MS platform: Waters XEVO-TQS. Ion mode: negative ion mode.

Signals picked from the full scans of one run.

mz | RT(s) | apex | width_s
255.229 | 141 | 2.0e6 | 55
187.799 | 141 | 1.9e6 | 24
258.047 | 141 | 1.9e6 | 39
215.015 | 141 | 1.8e6 | 24
225.837 | 141 | 1.6e6 | 63
236.659 | 143 | 8.3e6 | 139
169.292 | 143 | 6.6e6 | 16
236.339 | 143 | 6.2e6 | 94
182.996 | 143 | 3.8e6 | 20
513.907 | 143 | 3.5e6 | 8
257.727 | 143 | 3.1e6 | 33
237.300 | 143 | 2.7e6 | 20
514.868 | 143 | 2.5e6 | 14
514.996 | 143 | 2.3e6 | 8
112.936 | 143 | 1.8e6 | 16
238.324 | 143 | 1.7e6 | 22
236.531 | 145 | 8.4e6 | 82
233.329 | 145 | 6.7e6 | 16
59.395 | 145 | 6.3e6 | 35
168.652 | 145 | 5.9e6 | 43
237.235 | 145 | 5.8e6 | 22
333.157 | 145 | 5.2e6 | 14
221.483 | 145 | 3.5e6 | 20
328.803 | 145 | 3.1e6 | 71
225.453 | 145 | 2.9e6 | 45
156.164 | 145 | 2.8e6 | 12
221.611 | 145 | 2.5e6 | 43
182.868 | 145 | 2.4e6 | 39
183.381 | 145 | 2.2e6 | 16
159.750 | 145 | 1.9e6 | 12
183.316 | 145 | 1.8e6 | 8
61.957 | 145 | 1.8e6 | 14
253.564 | 145 | 1.6e6 | 39
236.147 | 145 | 1.5e6 | 18
233.265 | 147 | 1.3e7 | 16
58.434 | 147 | 1.1e7 | 14
133.301 | 147 | 9.2e6 | 14
236.915 | 147 | 8.6e6 | 96
233.393 | 147 | 4.7e6 | 18
157.445 | 147 | 3.6e6 | 20
217.448 | 147 | 3.4e6 | 37
61.765 | 147 | 3.3e6 | 10
221.675 | 147 | 2.8e6 | 45
221.867 | 147 | 2.3e6 | 53
238.772 | 147 | 2.3e6 | 75
61.893 | 147 | 2.2e6 | 10
213.222 | 147 | 2.2e6 | 10
258.111 | 147 | 2.2e6 | 53
112.872 | 147 | 2.0e6 | 35
159.622 | 147 | 1.7e6 | 20
322.528 | 147 | 1.4e6 | 22
112.552 | 147 | 1.4e6 | 14
136.952 | 149 | 7.8e6 | 16
133.365 | 149 | 4.2e6 | 20
182.804 | 149 | 3.4e6 | 31
221.547 | 149 | 3.2e6 | 39
336.551 | 149 | 2.9e6 | 14
61.829 | 149 | 2.8e6 | 33
134.198 | 149 | 2.6e6 | 31
182.740 | 149 | 2.3e6 | 29
328.995 | 149 | 2.3e6 | 53
217.512 | 149 | 2.2e6 | 16
226.157 | 149 | 2.1e6 | 29
180.819 | 149 | 2.0e6 | 22
61.509 | 149 | 2.0e6 | 12
157.701 | 149 | 1.9e6 | 12
112.808 | 149 | 1.9e6 | 27
226.798 | 149 | 1.3e6 | 12
58.499 | 151 | 1.4e7 | 14
133.237 | 151 | 1.1e7 | 16
135.287 | 151 | 1.0e7 | 14
135.351 | 151 | 6.2e6 | 14
183.188 | 151 | 2.8e6 | 31
61.637 | 151 | 2.8e6 | 14
224.236 | 151 | 2.6e6 | 47
212.966 | 151 | 2.5e6 | 92
183.252 | 151 | 2.4e6 | 20
238.836 | 151 | 2.3e6 | 53
203.424 | 151 | 2.2e6 | 31
219.177 | 151 | 1.7e6 | 24
230.128 | 151 | 1.6e6 | 18
156.292 | 151 | 1.5e6 | 12
158.790 | 151 | 1.5e6 | 22
158.277 | 151 | 1.5e6 | 10
190.040 | 151 | 1.5e6 | 14
178.706 | 151 | 1.4e6 | 18
140.730 | 151 | 1.3e6 | 22
136.632 | 153 | 9.4e6 | 27
136.247 | 153 | 3.5e6 | 18
324.385 | 153 | 1.7e6 | 33
180.947 | 153 | 1.3e6 | 20
225.325 | 155 | 2.7e6 | 22
225.389 | 155 | 2.0e6 | 45
157.957 | 155 | 1.8e6 | 41
188.888 | 155 | 1.4e6 | 45
225.005 | 159 | 2.1e6 | 51
225.069 | 159 | 1.9e6 | 45
236.275 | 161 | 6.0e6 | 67
203.168 | 161 | 3.6e6 | 49
222.123 | 161 | 2.4e6 | 39
253.500 | 161 | 2.3e6 | 43
324.513 | 161 | 2.1e6 | 61
202.464 | 161 | 1.7e6 | 22
225.581 | 163 | 2.8e6 | 71
238.964 | 163 | 2.3e6 | 65
238.900 | 163 | 2.2e6 | 27
257.342 | 163 | 2.1e6 | 18
189.656 | 163 | 1.9e6 | 12
254.141 | 163 | 1.4e6 | 22
333.093 | 165 | 3.5e6 | 14
157.381 | 165 | 2.5e6 | 61
254.909 | 165 | 1.8e6 | 22
336.679 | 165 | 1.8e6 | 18
258.047 | 165 | 1.7e6 | 16
224.364 | 165 | 1.7e6 | 24
278.666 | 165 | 1.5e6 | 22
135.287 | 167 | 1.0e7 | 16
58.434 | 167 | 8.2e6 | 14
58.370 | 167 | 5.4e6 | 20
156.036 | 167 | 4.1e6 | 18
136.183 | 167 | 3.4e6 | 24
61.637 | 167 | 3.1e6 | 10
203.296 | 167 | 3.0e6 | 41
59.459 | 167 | 2.9e6 | 14
237.300 | 167 | 2.8e6 | 41
61.893 | 167 | 2.7e6 | 10
58.242 | 167 | 2.3e6 | 31
226.093 | 167 | 2.2e6 | 12
224.236 | 167 | 2.0e6 | 33
188.824 | 167 | 1.9e6 | 10
324.321 | 167 | 1.6e6 | 12
234.034 | 167 | 1.4e6 | 16
137.144 | 169 | 6.7e6 | 14
137.272 | 169 | 4.7e6 | 12
133.365 | 169 | 4.2e6 | 18
155.844 | 169 | 3.5e6 | 12
135.863 | 169 | 3.1e6 | 57
158.085 | 169 | 3.0e6 | 33
255.998 | 169 | 2.9e6 | 84
222.059 | 169 | 2.7e6 | 27
62.213 | 169 | 2.3e6 | 14
224.877 | 169 | 2.3e6 | 43
257.406 | 169 | 2.1e6 | 29
157.573 | 169 | 2.1e6 | 82
239.157 | 169 | 2.0e6 | 12
213.158 | 169 | 1.9e6 | 35
158.149 | 169 | 1.8e6 | 12
157.189 | 169 | 1.6e6 | 35
336.423 | 169 | 1.6e6 | 8
189.208 | 169 | 1.1e6 | 20
278.474 | 169 | 1.1e6 | 20
59.395 | 171 | 8.2e6 | 12
133.301 | 171 | 7.2e6 | 14
136.119 | 171 | 4.5e6 | 20
224.044 | 171 | 3.9e6 | 10
62.085 | 171 | 2.3e6 | 37
324.897 | 171 | 2.2e6 | 82
189.848 | 171 | 2.1e6 | 35
156.228 | 171 | 1.9e6 | 10
226.029 | 171 | 1.9e6 | 53
157.253 | 171 | 1.8e6 | 18
231.408 | 171 | 1.8e6 | 12
253.949 | 171 | 1.7e6 | 24
337.127 | 171 | 1.5e6 | 12
169.484 | 171 | 1.5e6 | 8
336.615 | 171 | 1.5e6 | 24
254.717 | 171 | 1.4e6 | 16
233.970 | 171 | 1.4e6 | 22
213.030 | 173 | 3.5e6 | 18
135.607 | 173 | 3.0e6 | 29
225.645 | 173 | 2.9e6 | 49
135.415 | 173 | 2.9e6 | 18
156.996 | 173 | 2.5e6 | 27
156.932 | 173 | 2.1e6 | 22
156.356 | 173 | 2.0e6 | 33
239.028 | 173 | 1.7e6 | 31
140.922 | 173 | 1.7e6 | 16
158.213 | 173 | 1.7e6 | 16
187.799 | 173 | 1.3e6 | 14
189.144 | 173 | 1.3e6 | 14
189.336 | 173 | 1.2e6 | 10
224.108 | 175 | 4.3e6 | 18
155.395 | 175 | 2.7e6 | 45
221.547 | 175 | 2.3e6 | 24
238.324 | 175 | 1.6e6 | 27
233.842 | 175 | 1.3e6 | 14
234.162 | 177 | 4.3e6 | 14
202.592 | 177 | 2.3e6 | 22
336.743 | 177 | 2.1e6 | 18
62.021 | 177 | 2.0e6 | 14
322.720 | 177 | 1.8e6 | 53
255.357 | 179 | 4.3e6 | 31
156.676 | 179 | 1.7e6 | 20
255.293 | 181 | 4.4e6 | 12
216.488 | 181 | 3.4e6 | 22
156.740 | 181 | 1.7e6 | 29
238.388 | 181 | 1.4e6 | 22
254.845 | 184 | 1.7e6 | 14
226.798 | 186 | 2.2e6 | 22
156.868 | 186 | 2.0e6 | 14
236.211 | 186 | 2.0e6 | 31
137.208 | 188 | 8.0e6 | 16
202.656 | 188 | 3.0e6 | 8
157.509 | 188 | 2.7e6 | 24
238.580 | 188 | 2.3e6 | 63
257.727 | 188 | 2.3e6 | 27
225.837 | 188 | 1.9e6 | 47
158.918 | 188 | 1.5e6 | 18
58.178 | 188 | 1.3e6 | 10
322.848 | 188 | 1.2e6 | 20
59.331 | 190 | 1.4e7 | 14
135.287 | 190 | 1.1e7 | 14
59.395 | 190 | 6.9e6 | 12
221.995 | 190 | 3.4e6 | 33
202.528 | 190 | 2.8e6 | 37
61.637 | 190 | 2.8e6 | 14
253.885 | 190 | 2.5e6 | 43
61.829 | 190 | 2.4e6 | 18
134.198 | 190 | 1.7e6 | 10
322.784 | 190 | 1.7e6 | 27
182.996 | 190 | 1.4e6 | 18
133.301 | 192 | 8.4e6 | 12
135.351 | 192 | 6.9e6 | 10
136.311 | 192 | 4.3e6 | 37
155.780 | 192 | 3.3e6 | 14
155.524 | 192 | 3.3e6 | 24
61.765 | 192 | 3.1e6 | 8
61.701 | 192 | 2.6e6 | 20
61.957 | 192 | 2.3e6 | 18
178.642 | 192 | 2.1e6 | 37
178.898 | 192 | 2.0e6 | 29
132.213 | 192 | 2.0e6 | 10
137.336 | 192 | 1.9e6 | 8
157.189 | 192 | 1.6e6 | 18
156.292 | 192 | 1.5e6 | 8
58.434 | 194 | 1.1e7 | 10
133.237 | 194 | 1.1e7 | 16
58.370 | 194 | 4.5e6 | 12
133.365 | 194 | 4.0e6 | 12
135.735 | 194 | 3.8e6 | 35
62.021 | 194 | 2.7e6 | 10
58.242 | 194 | 2.6e6 | 10
180.627 | 194 | 2.4e6 | 10
62.149 | 194 | 2.2e6 | 12
156.228 | 194 | 2.2e6 | 16
257.663 | 194 | 1.9e6 | 49
213.222 | 194 | 1.9e6 | 12
325.153 | 194 | 1.9e6 | 45
242.038 | 194 | 1.9e6 | 8
138.937 | 194 | 1.8e6 | 16
178.834 | 194 | 1.7e6 | 92
138.873 | 194 | 1.6e6 | 18
224.556 | 194 | 1.5e6 | 14
160.198 | 194 | 1.5e6 | 12
58.306 | 196 | 5.3e6 | 10
233.329 | 196 | 4.9e6 | 16
235.378 | 196 | 3.3e6 | 16
256.190 | 196 | 2.8e6 | 24
324.769 | 196 | 2.3e6 | 22
324.641 | 196 | 2.3e6 | 29
181.011 | 196 | 2.2e6 | 51
334.182 | 196 | 1.9e6 | 16
188.760 | 196 | 1.8e6 | 43
225.325 | 196 | 1.6e6 | 63
231.856 | 196 | 1.6e6 | 14
180.691 | 196 | 1.6e6 | 29
156.676 | 196 | 1.6e6 | 27
187.927 | 196 | 1.5e6 | 14
235.314 | 198 | 6.1e6 | 16
241.974 | 198 | 3.2e6 | 8
242.102 | 198 | 2.8e6 | 16
242.294 | 198 | 2.1e6 | 10
324.705 | 198 | 1.9e6 | 14
322.592 | 198 | 1.8e6 | 12
178.578 | 198 | 1.7e6 | 29
334.502 | 200 | 2.8e6 | 22
253.757 | 200 | 2.0e6 | 47
212.582 | 200 | 1.3e6 | 53
242.358 | 202 | 2.3e6 | 10
276.937 | 202 | 1.5e6 | 18
238.900 | 202 | 1.4e6 | 10
253.500 | 206 | 1.8e6 | 37
224.300 | 206 | 1.6e6 | 10
276.617 | 206 | 1.4e6 | 22
202.656 | 208 | 2.9e6 | 96
225.581 | 208 | 2.1e6 | 16
238.516 | 208 | 1.7e6 | 14
278.602 | 208 | 1.6e6 | 16
169.356 | 210 | 4.5e6 | 22
155.588 | 210 | 3.2e6 | 18
226.285 | 210 | 2.2e6 | 18
225.965 | 210 | 2.1e6 | 45
257.855 | 210 | 1.9e6 | 41
226.670 | 210 | 1.6e6 | 18
257.919 | 210 | 1.3e6 | 16
218.857 | 210 | 1.3e6 | 31
278.666 | 210 | 1.1e6 | 14
336.551 | 210 | 1.1e6 | 16
58.499 | 212 | 1.4e7 | 14
135.287 | 212 | 1.0e7 | 12
58.434 | 212 | 1.0e7 | 12
133.301 | 212 | 6.7e6 | 12
233.329 | 212 | 5.2e6 | 12
58.370 | 212 | 4.9e6 | 14
136.183 | 212 | 4.6e6 | 12
137.272 | 212 | 4.4e6 | 16
255.549 | 212 | 3.8e6 | 31
135.479 | 212 | 3.3e6 | 12
158.085 | 212 | 3.0e6 | 18
232.113 | 212 | 2.3e6 | 39
223.340 | 212 | 2.1e6 | 55
212.646 | 212 | 2.1e6 | 51
225.197 | 212 | 2.0e6 | 10
156.868 | 212 | 2.0e6 | 12
157.445 | 212 | 1.9e6 | 14
140.922 | 212 | 1.7e6 | 20
234.098 | 212 | 1.4e6 | 18
322.912 | 212 | 1.3e6 | 18
325.089 | 212 | 1.3e6 | 12
219.049 | 212 | 1.2e6 | 20
133.237 | 214 | 1.2e7 | 12
135.351 | 214 | 6.4e6 | 14
137.336 | 214 | 2.6e6 | 10
158.213 | 214 | 2.3e6 | 12
157.189 | 214 | 2.3e6 | 16
324.833 | 214 | 2.0e6 | 53
62.085 | 214 | 2.0e6 | 14
225.069 | 214 | 1.8e6 | 49
255.101 | 214 | 1.8e6 | 55
276.745 | 214 | 1.8e6 | 10
61.509 | 214 | 1.6e6 | 8
136.311 | 216 | 5.0e6 | 16
156.164 | 216 | 4.6e6 | 14
223.852 | 216 | 3.5e6 | 16
58.306 | 216 | 3.4e6 | 10
157.829 | 216 | 2.9e6 | 37
203.296 | 216 | 2.6e6 | 22
61.637 | 216 | 2.6e6 | 10
61.765 | 216 | 2.3e6 | 37
333.157 | 216 | 2.2e6 | 12
134.198 | 216 | 2.2e6 | 14
157.381 | 216 | 1.5e6 | 10
255.165 | 216 | 1.2e6 | 16
134.262 | 218 | 5.0e6 | 12
235.314 | 218 | 4.4e6 | 18
225.261 | 218 | 1.9e6 | 55
226.926 | 218 | 1.8e6 | 22
334.950 | 218 | 1.8e6 | 45
141.243 | 218 | 1.6e6 | 10
202.848 | 220 | 3.0e6 | 31
225.005 | 220 | 2.2e6 | 35
225.453 | 220 | 2.2e6 | 49
254.973 | 220 | 1.9e6 | 20
258.111 | 220 | 1.6e6 | 22
254.013 | 220 | 1.6e6 | 37
225.709 | 220 | 1.6e6 | 24
236.211 | 222 | 1.7e6 | 14
189.656 | 222 | 1.5e6 | 33
140.666 | 224 | 1.3e6 | 18
238.964 | 226 | 2.2e6 | 43
328.547 | 226 | 1.3e6 | 22
238.900 | 228 | 2.3e6 | 12
226.798 | 228 | 1.5e6 | 24
325.025 | 230 | 2.8e6 | 14
157.060 | 230 | 1.6e6 | 14
156.868 | 230 | 1.3e6 | 18
235.378 | 232 | 3.9e6 | 20
58.242 | 232 | 3.2e6 | 8
61.893 | 232 | 2.6e6 | 18
212.966 | 232 | 2.2e6 | 53
157.381 | 232 | 2.1e6 | 12
141.178 | 232 | 2.0e6 | 49
234.034 | 232 | 1.6e6 | 16
278.538 | 232 | 1.4e6 | 35
135.287 | 235 | 8.3e6 | 12
135.351 | 235 | 4.4e6 | 12
235.314 | 235 | 4.1e6 | 16
133.365 | 235 | 3.9e6 | 20
237.235 | 235 | 3.8e6 | 16
135.799 | 235 | 3.6e6 | 14
137.336 | 235 | 2.7e6 | 10
62.085 | 235 | 2.6e6 | 8
324.705 | 235 | 2.3e6 | 47
189.016 | 235 | 2.2e6 | 16
61.701 | 235 | 2.1e6 | 20
222.059 | 235 | 2.1e6 | 20
221.355 | 235 | 2.0e6 | 41
159.174 | 235 | 1.6e6 | 33
335.078 | 235 | 1.6e6 | 10
224.300 | 235 | 1.6e6 | 18
183.124 | 235 | 1.3e6 | 22
276.873 | 235 | 1.3e6 | 12
326.626 | 235 | 9.3e5 | 22
59.395 | 237 | 7.4e6 | 16
221.611 | 237 | 2.8e6 | 14
62.149 | 237 | 2.3e6 | 20
335.142 | 237 | 2.0e6 | 14
226.221 | 237 | 1.9e6 | 31
226.157 | 237 | 1.6e6 | 18
180.563 | 237 | 1.6e6 | 29
